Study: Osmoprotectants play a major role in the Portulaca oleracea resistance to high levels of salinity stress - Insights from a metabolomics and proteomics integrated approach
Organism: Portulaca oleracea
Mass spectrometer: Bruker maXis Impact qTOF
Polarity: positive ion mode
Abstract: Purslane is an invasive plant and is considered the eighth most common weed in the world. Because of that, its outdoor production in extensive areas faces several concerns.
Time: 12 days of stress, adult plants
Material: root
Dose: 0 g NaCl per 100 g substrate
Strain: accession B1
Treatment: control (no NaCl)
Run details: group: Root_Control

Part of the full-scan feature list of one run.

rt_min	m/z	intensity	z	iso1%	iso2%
14.77	301.1	1.0e3	-	-	-
14.78	430.9	9.4e2	-	-	-
14.78	701.6	1.1e3	-	-	-
14.81	561.6	8.6e2	-	-	-
14.82	307.2	2.2e3	-	-	-
14.82	810.1	1.2e3	-	-	-
14.83	369.3	9.3e2	-	-	-
14.83	505.9	8.9e2	-	-	-
14.83	301.1	1.1e3	-	-	-
14.84	1042.2	9.1e2	-	-	-
14.85	701.6	1.4e3	-	-	-
14.85	836.6	9.6e2	-	-	-
14.86	718.6	1.3e3	-	-	-
14.86	984.2	8.7e2	-	-	-
14.87	470.3	1.0e3	-	-	-
14.88	362.9	1.4e3	-	-	-
14.88	867.6	1.1e3	-	-	-
14.88	361.0	9.4e2	-	-	-
14.88	327.2	1.3e3	-	-	-
14.89	955.2	8.6e2	-	-	-
14.89	875.0	8.4e2	-	-	-
14.90	664.5	9.7e2	-	-	-
14.90	299.2	8.4e2	-	-	-
14.91	367.1	1.2e3	-	-	-
14.91	868.1	8.4e2	-	-	-
14.93	388.1	1.1e3	-	-	-
14.94	327.2	1.4e3	-	-	-
14.94	308.2	8.9e2	-	-	-
14.95	295.0	1.8e3	-	-	-
14.95	701.6	1.3e3	-	-	-
14.95	780.6	1.1e3	-	-	-
14.95	505.9	8.2e2	-	-	-
14.97	684.2	9.9e2	-	-	-
14.97	388.2	9.4e2	-	-	-
14.97	777.9	8.9e2	-	-	-
14.97	353.3	8.3e2	-	-	-
14.98	778.2	8.4e2	-	-	-
14.98	482.4	8.2e2	-	-	-
14.98	307.2	2.3e3	-	-	-
14.98	925.7	8.7e2	-	-	-
15.00	369.3	9.9e2	-	-	-
15.01	758.9	1.5e3	-	-	-
15.02	409.4	1.3e3	-	-	-
15.03	836.3	8.7e2	-	-	-
15.03	399.4	8.7e2	-	-	-
15.03	739.5	8.3e2	-	-	-
15.04	681.5	1.0e3	-	-	-
15.05	866.7	1.4e3	-	-	-
15.07	927.8	1.2e3	-	-	-
15.07	664.5	1.0e3	-	-	-
15.07	897.1	9.8e2	-	-	-
15.08	906.8	1.7e3	-	-	-
15.08	362.9	1.1e3	-	-	-
15.08	983.8	8.3e2	-	-	-
15.08	781.1	8.3e2	-	-	-
15.08	809.6	1.4e3	-	-	-
15.08	327.2	1.4e3	-	-	-
15.08	409.4	1.1e3	-	-	-
15.08	301.1	1.1e3	-	-	-
15.08	810.1	8.8e2	-	-	-
15.09	489.8	1.3e3	-	-	-
15.09	453.8	8.9e2	-	-	-
15.09	780.6	8.6e2	-	-	-
15.09	495.8	8.3e2	-	-	-
15.10	471.8	2.0e3	-	-	-
15.10	838.6	9.2e2	-	-	-
15.10	378.9	8.8e2	-	-	-
15.10	513.8	8.5e2	-	-	-
15.11	849.7	1.3e3	1	71	-
15.11	907.8	1.2e3	-	-	-
15.11	526.4	8.9e2	-	-	-
15.12	409.4	1.4e3	-	-	-
15.12	806.7	1.2e3	-	-	-
15.13	430.9	9.0e2	-	-	-
15.13	845.7	2.1e3	1	44	-
15.14	758.9	1.3e3	-	-	-
15.14	982.9	1.2e3	1	79	-
15.14	896.6	8.9e2	-	-	-
15.15	285.0	1.4e3	-	-	-
15.16	701.6	9.6e2	-	-	-
15.16	797.6	8.7e2	-	-	-
15.16	932.9	8.6e2	-	-	-
15.16	482.4	8.5e2	-	-	-
15.17	301.1	1.0e3	-	-	-
15.17	664.5	9.6e2	-	-	-
15.18	294.9	2.4e3	-	-	-
15.18	1003.8	8.5e2	-	-	-
15.18	299.2	8.5e2	-	-	-
15.19	307.2	2.1e3	-	-	-
15.19	369.3	9.9e2	-	-	-
15.19	410.4	9.6e2	-	-	-
15.20	424.9	9.8e2	-	-	-
15.20	720.2	8.7e2	-	-	-
15.21	719.8	1.1e3	-	-	-
15.21	758.5	9.8e2	-	-	-
15.21	838.6	9.1e2	-	-	-
15.21	368.4	8.2e2	-	-	-
15.22	294.9	1.9e3	-	-	-
15.22	362.9	1.2e3	-	-	-
15.22	704.6	1.2e3	-	-	-
